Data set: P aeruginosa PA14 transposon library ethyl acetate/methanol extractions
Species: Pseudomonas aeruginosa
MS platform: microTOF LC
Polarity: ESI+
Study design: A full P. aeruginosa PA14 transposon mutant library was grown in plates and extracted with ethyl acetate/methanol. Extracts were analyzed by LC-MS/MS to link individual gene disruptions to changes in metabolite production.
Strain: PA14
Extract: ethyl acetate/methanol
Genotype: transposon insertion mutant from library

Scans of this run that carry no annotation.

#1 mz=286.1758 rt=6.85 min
w 0-4%: 177.0674, 190.0714, 228.1071
m 4-15%: 93.0582, 147.0734, 158.0540, 162.0562, 172.0734, 173.0783, 174.0556, 176.0765, 184.0696, 185.0694, 187.0649, 189.0666, 198.0893, 199.0867, 200.0620, 202.0811, 211.1354, 214.0816, 256.1241, 284.3322
s 15-50%: 146.0582, 159.0666, 188.0683
vs 50-100%: 175.0621, 186.0538

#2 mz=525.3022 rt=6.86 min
m 4-15%: 185.1648, 228.1552, 241.1896, 269.3060, 271.3181, 277.1447, 286.1839, 298.3333, 300.3625, 403.0579, 413.2697, 482.3098, 483.2435, 483.3416, 523.3870, 523.7293
s 15-50%: 275.1230, 481.2765, 525.2972
vs 50-100%: 522.5964, 523.5979

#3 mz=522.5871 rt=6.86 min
m 4-15%: 83.0788, 154.9943, 196.1387, 221.2283, 229.1576, 248.1788, 260.1694, 270.3069, 275.1191, 311.1961, 347.2081, 361.1224, 449.2533, 461.5223, 463.2904, 481.2922, 483.3416, 520.4342, 520.5651
vs 50-100%: 522.5944

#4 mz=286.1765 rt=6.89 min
w 0-4%: 93.0583, 133.0486, 142.0708, 171.0799, 177.0983, 183.0632, 185.0694, 187.0562, 192.0715, 198.0942, 199.0867, 201.0793, 202.0860, 204.0913, 216.1103
m 4-15%: 129.0573, 147.0676, 159.0679, 172.0782, 174.0612, 176.0627, 184.0822, 189.0798
s 15-50%: 146.0578, 188.0701
vs 50-100%: 175.0623, 186.0568, 286.1801

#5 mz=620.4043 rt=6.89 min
s 15-50%: 73.0702, 204.1369, 219.1758, 286.1840, 301.1585, 316.0954, 341.2479, 413.2828, 421.2251, 460.2361, 577.3569, 617.5262
vs 50-100%: 133.0854, 160.0905, 163.1454, 241.8137, 265.1590, 318.1045, 333.1908, 364.2544, 377.2232, 576.3771, 586.8300, 618.4510

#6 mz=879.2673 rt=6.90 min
w 0-4%: 286.0393, 286.1840, 475.1040
m 4-15%: 116.0508, 173.1214, 474.1087
s 15-50%: 172.1151, 472.1088, 473.1024
vs 50-100%: 471.1040

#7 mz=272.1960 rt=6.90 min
m 4-15%: 139.0631, 173.0951, 175.1473, 184.9047, 185.0939
s 15-50%: 159.0643, 160.0752, 172.0780, 175.0646, 184.0794, 186.0886
vs 50-100%: 270.1888

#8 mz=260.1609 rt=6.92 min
w 0-4%: 91.0524, 129.0790, 161.0517, 162.0482, 170.0560, 177.1693, 187.0779, 200.0682, 202.0748
m 4-15%: 119.0631, 146.0577, 147.0708, 159.0645, 172.0763, 176.0659, 188.0674, 189.0798, 258.1516
s 15-50%: 175.0611
vs 50-100%: 260.1643

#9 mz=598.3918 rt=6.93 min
m 4-15%: 302.1659, 342.2377, 350.1958, 364.1570, 441.2162, 441.3177, 471.3375, 480.2776, 494.3057, 497.2719, 498.2532, 524.2657, 556.4595, 564.3802
s 15-50%: 140.1099, 260.1733, 276.1694
vs 50-100%: 596.2911

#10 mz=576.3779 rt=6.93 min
m 4-15%: 110.0994, 116.0225, 133.0780, 147.1181, 148.1207, 195.1313, 243.9893, 273.1271, 296.3330, 324.3420, 327.3796, 331.2082, 347.1810, 348.1828, 356.2214, 368.1577, 380.1539, 403.2244, 417.1986, 425.4086, 428.2531, 481.2419, 537.3083, 538.3148, 543.2744, 544.2875
s 15-50%: 445.1956
vs 50-100%: 576.3840

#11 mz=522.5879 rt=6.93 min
s 15-50%: 137.1082, 149.1309, 210.0532, 242.1806, 283.2692, 286.1840, 287.1337, 299.3456, 313.0656, 344.8605, 348.1353, 424.4363, 438.2433, 442.3628, 445.6669, 519.5912, 520.2744
vs 50-100%: 270.3183, 298.3486

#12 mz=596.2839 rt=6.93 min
m 4-15%: 290.0139, 296.3330, 314.2170, 363.7801, 374.3228, 412.9848, 429.3618, 497.2926, 498.2816, 527.2765, 535.3721, 555.4526
s 15-50%: 89.0563, 98.0865
vs 50-100%: 596.2913

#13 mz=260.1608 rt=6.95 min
m 4-15%: 128.0454, 147.0675, 151.0910, 158.0404, 177.0843, 184.0648, 187.0603, 187.7718, 226.0323, 230.8976
s 15-50%: 146.0612, 159.0677, 160.0726, 162.0558, 176.0764, 188.0663
vs 50-100%: 175.0616

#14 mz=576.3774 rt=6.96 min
m 4-15%: 110.0659, 116.0155, 147.1138, 147.1680, 165.0887, 177.1097, 218.1106, 227.1933, 260.1692, 269.0862, 291.1111, 300.0752, 333.1713, 347.1842, 369.1732, 377.0777, 390.1397, 421.2378, 431.1331, 445.1897, 446.1915, 487.1886, 488.2021, 535.4011, 543.2614, 544.2773, 573.4327
vs 50-100%: 576.3801

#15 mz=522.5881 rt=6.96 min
s 15-50%: 151.1380, 203.0635, 367.2773, 424.9745, 464.2785, 483.4113, 489.3295
vs 50-100%: 298.3509, 519.3439

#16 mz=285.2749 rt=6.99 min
m 4-15%: 93.0705, 132.0432, 146.0489, 159.0678, 160.0743, 162.0643, 172.0771, 174.0590, 189.0709, 190.0890, 198.0896, 200.0752, 202.0851, 214.0913, 242.1210, 250.1609, 256.1649, 258.1888, 266.1770, 270.1539
s 15-50%: 147.0714, 176.0680, 184.0720, 187.0613, 188.0705, 201.0792
vs 50-100%: 175.0639, 186.0540

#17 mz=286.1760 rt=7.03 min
m 4-15%: 69.0727, 91.0524, 133.0560, 147.0712, 148.0665, 149.0843, 158.0607, 160.0684, 172.0750, 176.0715, 177.0421, 184.0835, 185.0836, 189.0800, 200.0723, 201.0704, 203.0909, 216.1103, 240.1415, 270.1855, 284.2034
s 15-50%: 146.0599, 159.0679, 187.0552, 188.0687, 202.0839
vs 50-100%: 175.0626, 186.0550

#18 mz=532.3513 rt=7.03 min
w 0-4%: 318.2068
m 4-15%: 146.0644, 163.1129, 178.1208, 188.0994, 202.1111, 215.1182, 219.1381, 229.1481, 239.1449, 275.1535, 326.1008, 354.2632, 362.6989, 376.1963, 402.7383, 413.3995, 432.4315, 462.1663, 487.4283, 493.4170, 515.3864, 516.4432, 523.3467, 529.3411, 530.4489
vs 50-100%: 532.3582

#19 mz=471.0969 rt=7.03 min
m 4-15%: 111.1117, 117.0546, 131.0563, 163.1047, 171.1133, 175.1474, 189.1587, 190.0012, 218.2050, 229.1481, 252.1511, 259.1423, 278.2389, 286.2703, 288.1932, 292.1454, 388.2374, 389.7585, 405.3648, 408.3219, 431.3850, 468.5203, 469.3358
vs 50-100%: 116.0513, 172.1143

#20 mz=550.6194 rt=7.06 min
w 0-4%: 85.0970, 341.2245
m 4-15%: 296.3378
s 15-50%: 299.3473
vs 50-100%: 298.3453

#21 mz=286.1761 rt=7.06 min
w 0-4%: 117.0478, 118.0637, 149.1388, 153.0563, 162.0590, 168.0753, 189.0831, 190.0452, 210.0903, 214.0911, 215.0948, 231.1207, 240.2206, 246.8853
m 4-15%: 147.0634, 159.0686, 174.0560, 176.0636, 184.0769, 187.0591, 188.0688, 198.0880, 200.0728, 202.0877
s 15-50%: 146.0631, 175.0614, 186.0579
vs 50-100%: 286.1799

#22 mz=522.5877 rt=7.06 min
m 4-15%: 97.1004, 209.1029, 217.1987, 221.2285, 231.1692, 258.9475, 268.3054, 296.3331, 299.3445, 300.3517, 351.1867, 353.0766, 367.3511, 380.2162, 393.3154, 419.3697, 467.3469, 517.7044, 519.4005, 520.5800
s 15-50%: 71.0842, 298.3529
vs 50-100%: 270.3133

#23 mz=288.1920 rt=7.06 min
w 0-4%: 130.0731, 183.0719, 200.0773, 226.1418
m 4-15%: 146.0574, 159.0624, 162.0564, 174.0564, 176.0661, 184.0774, 187.0650, 188.0735, 189.0780, 198.0885, 201.0741
s 15-50%: 147.0687, 186.0575, 202.0852
vs 50-100%: 175.0629, 286.1811

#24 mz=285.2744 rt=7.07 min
w 0-4%: 89.0563, 161.0760, 171.0633, 199.0646, 212.0768
m 4-15%: 147.0661, 159.0657, 170.0561, 172.0736, 174.0564, 176.0649, 184.0728, 187.0606, 188.0711, 200.0708, 201.0731, 202.0845, 214.0891, 268.1606
s 15-50%: 146.0573, 175.0605
vs 50-100%: 186.0533

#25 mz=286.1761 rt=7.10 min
m 4-15%: 148.0664, 158.0639, 162.0551, 172.0766, 174.0546, 176.0658, 177.1523, 185.0823, 198.0866, 199.0957, 200.0755, 201.0755, 202.1019, 214.1108, 226.1187, 236.1087, 243.1338, 271.1817, 271.7804, 284.2033
s 15-50%: 146.0598, 147.0685, 159.0689, 187.0591, 188.0686, 189.0723
vs 50-100%: 175.0638, 186.0548

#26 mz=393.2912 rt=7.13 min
w 0-4%: 194.9976
m 4-15%: 69.0673, 87.9887, 149.1386, 150.0296, 233.2280, 261.2396, 282.1758
s 15-50%: 281.1738, 393.2921
vs 50-100%: 149.0244

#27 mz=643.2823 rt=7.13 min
s 15-50%: 147.1216, 158.9633, 233.1307, 253.0525, 255.2372, 256.2384, 276.1586, 284.2675, 311.3037, 372.0446, 375.1699, 376.1747, 453.4375, 472.1816, 575.4435, 601.4650, 607.3728, 639.4156, 640.4384
vs 50-100%: 174.0775, 259.2345, 283.2582, 286.1837, 430.3394, 557.9035

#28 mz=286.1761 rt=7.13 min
w 0-4%: 115.0495, 162.0591, 177.0758, 178.9553
m 4-15%: 93.0397, 117.0545, 133.0558, 146.0643, 158.0553, 172.0733, 174.0523, 176.0694, 187.0579, 189.0800, 191.0040, 197.0770, 198.0805, 199.1084, 201.0780, 268.1709, 284.1923
s 15-50%: 147.0685, 159.0683, 188.0690, 200.0698, 202.0827
vs 50-100%: 175.0623, 186.0551

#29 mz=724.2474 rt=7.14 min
w 0-4%: 254.0979, 271.1081, 377.0533, 385.0910, 403.0887, 416.0992, 629.1646, 721.3615
m 4-15%: 288.2037, 327.1257, 333.0388, 335.0238, 367.0696, 399.0901, 415.1025, 417.1089, 418.1039, 433.1176, 434.1239, 668.1927, 669.2030, 686.2262, 687.2069, 722.3530
s 15-50%: 667.1973, 684.2414, 685.2278
vs 50-100%: 683.2322

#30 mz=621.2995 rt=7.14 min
m 4-15%: 143.0906, 148.1206, 175.0170, 193.0443, 199.1405, 227.0483, 241.0624, 265.1380, 272.2112, 283.2630, 287.1766, 310.0950, 321.0212, 336.1840, 397.0610, 452.5150, 454.1161, 565.2422, 619.4145
s 15-50%: 215.1510, 223.0496, 271.2026, 280.1225, 335.1720, 510.1910
vs 50-100%: 279.1188, 453.1199, 509.1839

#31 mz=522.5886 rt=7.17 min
w 0-4%: 85.0947, 107.0837, 130.1575, 268.1770, 268.2978, 271.3270, 296.3281, 297.3427, 299.3542, 333.1243, 333.2756, 338.8610, 351.2455, 365.1178, 413.2560, 465.3223, 465.4873, 481.2828, 513.1446, 519.3796
m 4-15%: 270.3114, 298.3479
vs 50-100%: 522.5957

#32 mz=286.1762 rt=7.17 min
w 0-4%: 128.0524, 145.0490, 176.0629, 180.0824, 191.1535, 226.0319, 269.1695
m 4-15%: 146.0556, 147.0655, 158.0562, 159.0695, 162.0538, 172.0760, 174.0539, 184.0747, 185.0823, 187.0602, 189.0785, 198.0845, 200.0739, 201.0781, 202.0863, 203.0904, 212.0900
s 15-50%: 188.0725
vs 50-100%: 175.0628, 186.0557, 286.1797

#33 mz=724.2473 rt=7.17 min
w 0-4%: 260.1660, 319.1252, 331.2887, 355.2828, 381.0693, 383.0615, 403.1187, 416.1070, 479.0481, 541.5683, 571.1084, 651.1606, 701.2401
m 4-15%: 223.0519, 333.0337, 359.0413, 399.0743, 415.1097, 433.1151, 435.1192, 627.1661, 667.1946, 668.2038, 669.2064, 686.2385
s 15-50%: 684.2363, 685.2319
vs 50-100%: 683.2311

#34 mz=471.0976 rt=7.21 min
m 4-15%: 110.9166, 169.0927, 173.1180, 229.1474, 271.2230, 286.0318, 288.0364, 293.2241, 296.2992, 299.2360, 317.1039, 328.3136, 346.1865, 413.2557, 416.3844, 427.2942, 429.3077, 430.3253, 431.3175, 450.3472, 452.4191, 455.3387, 469.3958
s 15-50%: 116.0491, 260.0370, 468.4622
vs 50-100%: 172.1149

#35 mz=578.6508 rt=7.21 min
w 0-4%: 97.1039, 116.0496, 123.1167, 157.1039, 175.1131, 238.9865, 268.1664, 286.1831, 314.2104, 326.3743, 331.1493, 337.2903, 360.9519, 363.1714, 382.9417, 391.9248, 441.2227, 476.3172, 491.3610, 509.7855, 518.8781, 539.4193, 576.3870, 576.6406, 576.8652
m 4-15%: 298.3454, 299.3573
vs 50-100%: 578.6581

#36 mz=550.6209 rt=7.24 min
m 4-15%: 296.3298, 548.6160
s 15-50%: 299.3513
vs 50-100%: 298.3474

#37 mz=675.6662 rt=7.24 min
w 0-4%: 95.0921, 109.1012, 111.1162, 114.0849, 123.1122, 135.1212, 305.1980, 348.3727, 363.2570, 374.2607
m 4-15%: 83.0845, 97.0978, 107.0838, 122.1006, 139.1456, 149.1308, 184.1723, 226.2239, 240.2416, 260.1655, 288.1899, 322.3214, 340.2356, 340.3539
s 15-50%: 303.3061, 321.3152, 339.3435
vs 50-100%: 338.3413

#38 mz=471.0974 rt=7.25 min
m 4-15%: 125.0624, 128.1464, 149.1308, 159.1803, 163.1534, 173.1200, 174.1027, 176.1101, 184.8872, 191.1759, 210.0622, 256.1646, 268.0207, 288.0305, 303.3079, 311.2970, 328.3257, 361.2068, 427.3033, 429.3291, 431.2918, 453.3151, 468.3610
s 15-50%: 116.0498, 286.0435, 350.0880, 469.3545
vs 50-100%: 172.1139

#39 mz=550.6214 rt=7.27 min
w 0-4%: 296.3298, 299.3485, 548.6122
m 4-15%: 298.3458
vs 50-100%: 550.6290

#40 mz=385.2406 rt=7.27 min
w 0-4%: 231.0986
m 4-15%: 118.9726, 162.9891, 274.1221, 275.1136
s 15-50%: 102.0109
vs 50-100%: 160.9942, 273.1212, 385.2443

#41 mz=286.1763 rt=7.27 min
w 0-4%: 119.0699, 131.0780, 172.0799
m 4-15%: 91.0522, 146.0605, 147.0713, 155.0655, 157.0882, 158.1004, 162.0479, 171.0663, 173.1032, 174.9673, 176.0661, 184.0767, 185.0790, 192.0624, 198.0957, 200.0727, 201.0826, 202.0882, 215.0898
s 15-50%: 159.0685, 174.0515, 187.0576, 188.0707
vs 50-100%: 175.0627, 186.0555

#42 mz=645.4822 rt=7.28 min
w 0-4%: 643.1599
m 4-15%: 100.0786, 185.0085, 219.0717, 258.1169, 260.1642, 260.8892, 277.0807, 287.1440, 288.1970, 311.1283, 318.0927, 370.2392, 385.2408, 435.2720, 471.0878, 474.1658, 475.1779, 603.3419, 605.3947, 608.2367, 642.4398
vs 50-100%: 645.4884

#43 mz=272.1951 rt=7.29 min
m 4-15%: 102.0522, 145.0491, 146.0596, 154.0670, 158.0563, 160.0741, 168.0792, 172.7847, 175.0679, 176.0678, 182.0983, 198.0894, 201.0700, 202.0835, 212.1366, 257.1245
s 15-50%: 185.0810, 186.0567
vs 50-100%: 159.0669, 172.0753, 184.0719, 270.1857

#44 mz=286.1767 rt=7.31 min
w 0-4%: 133.0439, 154.0731, 161.0432, 172.0865, 185.0690, 203.0814, 241.1792, 250.1303, 270.1849
m 4-15%: 146.0584, 147.0669, 158.0562, 159.0669, 162.0559, 174.0499, 176.0648, 184.0758, 187.0600, 189.0770, 198.0928, 200.0651, 201.0683, 202.0923, 216.1098
s 15-50%: 188.0689
vs 50-100%: 175.0629, 186.0560, 286.1799

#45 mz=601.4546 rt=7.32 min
m 4-15%: 123.1310, 172.0731, 194.2060, 204.1729, 210.9776, 211.1072, 219.2131, 261.1774, 262.1776, 288.1842, 316.2194, 323.3548, 326.2036, 329.1690, 336.1794, 359.1138, 385.2406, 442.3484, 540.6935, 541.4497, 547.3838, 559.4818, 581.4829, 598.3891, 598.9033, 599.4691
s 15-50%: 260.1660
vs 50-100%: 601.4589

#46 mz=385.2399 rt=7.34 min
w 0-4%: 127.0518, 212.1550, 214.1465, 281.9399, 286.1941
m 4-15%: 126.0319, 162.9942, 274.1245, 382.2764
s 15-50%: 102.0105
vs 50-100%: 160.9954, 273.1189, 385.2445

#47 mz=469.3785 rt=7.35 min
w 0-4%: 101.1206, 116.0516, 123.1098, 130.1600, 137.1079, 173.1222, 177.1604, 204.0909, 234.1534, 253.1231, 261.1568, 270.2388, 279.8887, 286.0417, 287.0143, 299.2362, 342.2551, 354.0225, 386.3674, 430.4843, 449.3763, 466.3656, 467.3852
s 15-50%: 172.1149
vs 50-100%: 469.3824

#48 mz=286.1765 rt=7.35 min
w 0-4%: 116.0497, 142.0629, 144.0451, 150.0505, 160.0676, 170.0806, 177.1265, 185.0812, 227.0873, 229.1668, 230.0361
m 4-15%: 147.0720, 159.0629, 172.0731, 174.0497, 176.0669, 184.0787, 187.0575, 188.0711, 189.0802, 198.0936, 201.0770, 202.0874, 284.2134
s 15-50%: 146.0578, 175.0627
vs 50-100%: 186.0554, 286.1803

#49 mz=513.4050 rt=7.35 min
m 4-15%: 107.0903, 116.0566, 119.0837, 124.0806, 125.1408, 149.1306, 171.0879, 172.1233, 173.1199, 254.0265, 256.1338, 260.1689, 286.0324, 288.2250, 300.9367, 327.0561, 449.0229, 455.3799, 466.3679, 473.0956, 474.0944, 496.4042, 509.5700, 510.3351, 511.3976
vs 50-100%: 513.4097

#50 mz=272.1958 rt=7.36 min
m 4-15%: 143.0752, 158.0562, 160.0715, 167.0764, 168.0783, 173.0807, 174.0857, 186.0806, 188.0739, 197.1036, 200.1039, 226.1182, 228.1355, 255.0943
s 15-50%: 159.0667, 172.0731, 175.0626, 184.0745, 185.0830
vs 50-100%: 270.1855, 272.1995

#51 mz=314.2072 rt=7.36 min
s 15-50%: 132.0503, 141.0694, 159.0659, 162.0884, 172.0770, 174.0492, 187.0775, 199.0953, 201.0739, 214.1185, 216.1098, 228.0874, 229.1089, 242.1602, 267.1967, 268.2710, 312.2375, 312.3545
vs 50-100%: 146.0593, 175.0568, 176.0587, 186.0579, 188.0665, 189.0741, 202.0834
